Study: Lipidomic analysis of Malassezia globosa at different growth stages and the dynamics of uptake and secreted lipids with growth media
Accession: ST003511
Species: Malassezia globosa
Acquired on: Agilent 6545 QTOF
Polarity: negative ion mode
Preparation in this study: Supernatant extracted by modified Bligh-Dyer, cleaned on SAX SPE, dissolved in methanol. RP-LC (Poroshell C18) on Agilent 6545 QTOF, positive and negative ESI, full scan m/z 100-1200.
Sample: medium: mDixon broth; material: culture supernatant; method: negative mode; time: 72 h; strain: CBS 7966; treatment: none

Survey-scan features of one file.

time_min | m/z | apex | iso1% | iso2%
0.86 | 437.256 | 9.1e2 | - | -
0.86 | 327.201 | 1.9e3 | - | -
0.86 | 776.480 | 1.7e3 | - | -
0.87 | 273.171 | 1.8e3 | - | -
0.87 | 552.318 | 1.2e3 | - | -
0.87 | 273.114 | 1.0e3 | - | -
0.87 | 790.495 | 1.5e3 | - | -
0.87 | 341.198 | 1.2e3 | - | -
0.87 | 936.603 | 1.1e3 | - | -
0.87 | 232.763 | 9.2e2 | - | -
0.88 | 271.156 | 1.9e3 | - | -
0.88 | 933.583 | 9.7e2 | 72 | -
0.89 | 912.605 | 2.4e3 | - | -
0.89 | 534.308 | 1.4e3 | 50 | -
0.89 | 130.996 | 1.0e3 | - | -
0.89 | 925.616 | 1.9e3 | 73 | -
0.89 | 943.627 | 1.5e3 | 56 | -
0.89 | 916.572 | 1.1e3 | 71 | -
0.89 | 915.574 | 9.5e2 | - | -
0.90 | 326.189 | 2.4e3 | - | -
0.90 | 898.589 | 1.8e3 | 60 | -
0.90 | 242.176 | 1.8e3 | - | -
0.90 | 353.201 | 1.6e3 | - | -
0.90 | 447.336 | 1.5e3 | - | -
0.90 | 880.573 | 1.4e3 | 67 | 60
0.90 | 197.118 | 1.3e3 | - | -
0.90 | 482.270 | 1.2e3 | - | -
0.90 | 252.125 | 1.2e3 | - | -
0.90 | 217.145 | 1.1e3 | - | -
0.90 | 544.191 | 1.1e3 | - | -
0.90 | 442.260 | 1.0e3 | - | -
0.90 | 183.139 | 1.0e3 | - | -
0.90 | 923.602 | 1.0e3 | 45 | -
0.90 | 772.481 | 9.5e2 | 71 | -
0.91 | 876.562 | 2.3e3 | 48 | -
0.91 | 872.589 | 2.2e3 | 85 | -
0.91 | 868.562 | 1.8e3 | 52 | -
0.91 | 132.013 | 1.8e3 | - | -
0.91 | 204.018 | 1.7e3 | - | -
0.91 | 435.277 | 1.6e3 | 44 | 61
0.91 | 343.214 | 1.6e3 | - | -
0.91 | 231.160 | 1.2e3 | - | -
0.91 | 594.296 | 1.2e3 | - | -
0.91 | 397.228 | 1.2e3 | - | -
0.91 | 523.288 | 1.1e3 | - | -
0.91 | 369.230 | 9.7e2 | - | -
0.91 | 421.227 | 2.3e3 | 29 | -
0.91 | 495.297 | 2.3e3 | - | -
0.91 | 813.555 | 2.1e3 | 71 | -
0.91 | 475.269 | 2.1e3 | 36 | -
0.91 | 840.569 | 1.9e3 | - | -
0.91 | 595.294 | 1.8e3 | - | -
0.91 | 309.174 | 1.8e3 | - | -
0.91 | 567.283 | 1.8e3 | 58 | -
0.91 | 521.294 | 1.6e3 | - | -
0.91 | 409.327 | 1.5e3 | - | -
0.91 | 299.188 | 1.4e3 | - | -
0.91 | 914.600 | 1.4e3 | 60 | -
0.91 | 381.234 | 1.4e3 | - | -
0.91 | 496.298 | 1.4e3 | - | -
0.91 | 287.187 | 1.4e3 | - | -
0.91 | 209.119 | 1.2e3 | - | -
0.91 | 858.585 | 1.2e3 | - | -
0.91 | 520.300 | 1.1e3 | - | -
0.91 | 505.180 | 1.1e3 | - | -
0.91 | 422.936 | 1.0e3 | - | -
0.91 | 547.297 | 9.2e2 | - | -
0.92 | 497.294 | 2.3e3 | 44 | 38
0.92 | 884.590 | 2.2e3 | 72 | -
0.92 | 479.285 | 2.0e3 | 42 | 102
0.92 | 853.527 | 1.8e3 | - | -
0.92 | 297.154 | 1.6e3 | - | -
0.92 | 324.183 | 1.2e3 | - | -
0.92 | 139.113 | 1.1e3 | - | -
0.92 | 301.203 | 1.0e3 | - | -
0.92 | 520.295 | 9.8e2 | - | -
0.92 | 852.565 | 9.5e2 | - | -
0.92 | 514.285 | 9.5e2 | - | -
0.92 | 337.206 | 1.9e3 | - | -
0.92 | 737.522 | 1.9e3 | 51 | -
0.92 | 127.113 | 1.6e3 | - | -
0.92 | 593.408 | 1.6e3 | - | -
0.92 | 900.589 | 1.5e3 | 84 | -
0.92 | 581.409 | 1.5e3 | - | -
0.92 | 957.607 | 1.3e3 | - | -
0.92 | 922.568 | 1.0e3 | - | -
0.92 | 172.831 | 1.0e3 | - | -
0.92 | 373.261 | 9.6e2 | - | -
0.93 | 555.295 | 2.1e3 | - | -
0.93 | 109.041 | 1.5e3 | - | -
0.93 | 365.211 | 1.5e3 | - | -
0.93 | 167.108 | 1.5e3 | - | -
0.93 | 939.596 | 1.4e3 | 60 | -
0.93 | 325.203 | 1.3e3 | - | -
0.93 | 745.509 | 1.2e3 | - | -
0.93 | 467.266 | 1.1e3 | - | -
0.93 | 971.622 | 1.1e3 | 69 | -
0.93 | 199.115 | 1.0e3 | - | -
0.93 | 351.219 | 9.6e2 | - | -
0.93 | 985.603 | 2.2e3 | 45 | -
0.93 | 838.584 | 2.1e3 | 58 | -
0.93 | 211.115 | 1.6e3 | - | -
0.93 | 818.492 | 1.3e3 | 49 | -
0.93 | 116.025 | 1.2e3 | - | -
0.93 | 211.134 | 1.0e3 | - | -
0.93 | 367.213 | 9.8e2 | - | -
0.94 | 392.231 | 2.1e3 | - | -
0.94 | 345.229 | 1.2e3 | - | -
0.94 | 168.836 | 1.1e3 | - | -
0.94 | 539.301 | 1.3e3 | - | -
0.94 | 460.308 | 1.1e3 | - | -
0.94 | 607.350 | 1.0e3 | - | -
0.94 | 354.234 | 9.7e2 | - | -
0.95 | 338.198 | 1.7e3 | - | -
0.95 | 373.242 | 1.2e3 | - | -
0.95 | 170.833 | 1.1e3 | - | -
0.96 | 229.145 | 2.2e3 | - | -
0.96 | 434.293 | 1.3e3 | - | -
0.96 | 469.283 | 9.5e2 | - | -
0.96 | 357.228 | 9.5e2 | - | -
0.96 | 569.309 | 9.4e2 | - | -
0.96 | 403.250 | 1.6e3 | - | -
0.96 | 263.877 | 1.5e3 | - | -
0.96 | 426.266 | 1.2e3 | - | -
0.97 | 505.330 | 2.3e3 | - | -
0.97 | 941.617 | 2.2e3 | 72 | -
0.97 | 130.017 | 1.7e3 | - | -
0.97 | 940.627 | 1.3e3 | - | -
0.97 | 535.324 | 2.5e3 | - | -
0.97 | 607.325 | 1.1e3 | - | -
0.97 | 265.875 | 1.0e3 | - | -
0.97 | 433.261 | 9.7e2 | - | -
0.97 | 914.616 | 9.2e2 | - | -
0.98 | 904.610 | 1.9e3 | - | -
0.98 | 1354.923 | 1.6e3 | 83 | 40
0.98 | 241.145 | 1.5e3 | - | -
0.98 | 1390.898 | 1.5e3 | 86 | -
0.98 | 479.266 | 1.1e3 | - | -
0.98 | 724.485 | 1.0e3 | - | -
0.98 | 495.315 | 1.9e3 | - | -
0.98 | 463.308 | 1.5e3 | - | -
0.98 | 637.137 | 1.4e3 | - | -
0.98 | 590.317 | 1.2e3 | - | -
0.98 | 448.213 | 1.1e3 | - | -
0.99 | 935.577 | 2.0e3 | 68 | 33
0.99 | 913.619 | 9.9e2 | - | -
0.99 | 752.517 | 9.4e2 | - | -
0.99 | 446.331 | 9.2e2 | - | -
0.99 | 911.600 | 9.1e2 | - | -
0.99 | 535.321 | 1.8e3 | - | -
0.99 | 520.311 | 1.3e3 | 53 | -
1.00 | 157.016 | 1.3e3 | - | -
1.01 | 131.014 | 2.3e3 | - | -
1.01 | 205.014 | 1.7e3 | - | -
1.01 | 592.313 | 9.1e2 | - | -
1.01 | 539.300 | 2.4e3 | 44 | -
1.01 | 880.580 | 2.3e3 | 55 | -
1.01 | 444.276 | 1.9e3 | - | -
1.01 | 876.563 | 1.8e3 | - | -
1.01 | 953.612 | 1.7e3 | - | -
1.02 | 450.280 | 1.3e3 | - | -
1.02 | 468.262 | 1.2e3 | - | -
1.02 | 565.269 | 9.9e2 | - | -
1.02 | 353.201 | 9.2e2 | - | -
1.02 | 255.161 | 1.8e3 | - | -
1.02 | 593.408 | 1.7e3 | 42 | -
1.02 | 303.141 | 1.3e3 | - | -
1.02 | 747.472 | 1.1e3 | - | -
1.02 | 841.546 | 1.1e3 | - | -
1.02 | 169.124 | 9.9e2 | - | -
1.03 | 213.131 | 2.1e3 | - | -
1.03 | 393.265 | 1.6e3 | - | -
1.04 | 589.323 | 2.1e3 | - | -
1.04 | 776.506 | 1.9e3 | 39 | -
1.04 | 1386.891 | 1.3e3 | - | -
1.04 | 965.611 | 1.1e3 | 65 | 53
1.04 | 473.307 | 1.0e3 | - | -
1.04 | 539.311 | 1.0e3 | - | -
1.04 | 830.550 | 9.6e2 | - | -
1.04 | 950.619 | 9.2e2 | - | -
1.04 | 549.236 | 1.3e3 | - | -
1.04 | 550.202 | 1.2e3 | - | -
1.04 | 786.521 | 1.1e3 | - | -
1.04 | 1369.309 | 1.0e3 | 64 | -
1.04 | 890.843 | 9.3e2 | - | -
1.04 | 890.789 | 9.1e2 | - | -
1.05 | 643.439 | 1.8e3 | - | -
1.05 | 516.296 | 1.5e3 | 42 | -
1.05 | 758.489 | 1.4e3 | - | -
1.05 | 445.269 | 1.1e3 | - | -
1.05 | 802.520 | 1.1e3 | - | -
1.05 | 445.240 | 1.0e3 | - | -
1.05 | 449.067 | 1.0e3 | - | -
1.05 | 891.704 | 9.3e2 | - | -
1.05 | 871.543 | 9.2e2 | - | -
1.05 | 742.495 | 2.0e3 | - | -
1.05 | 746.470 | 1.8e3 | - | -
1.05 | 445.087 | 1.7e3 | - | -
1.05 | 743.499 | 1.5e3 | - | -
1.05 | 1354.925 | 1.4e3 | - | -
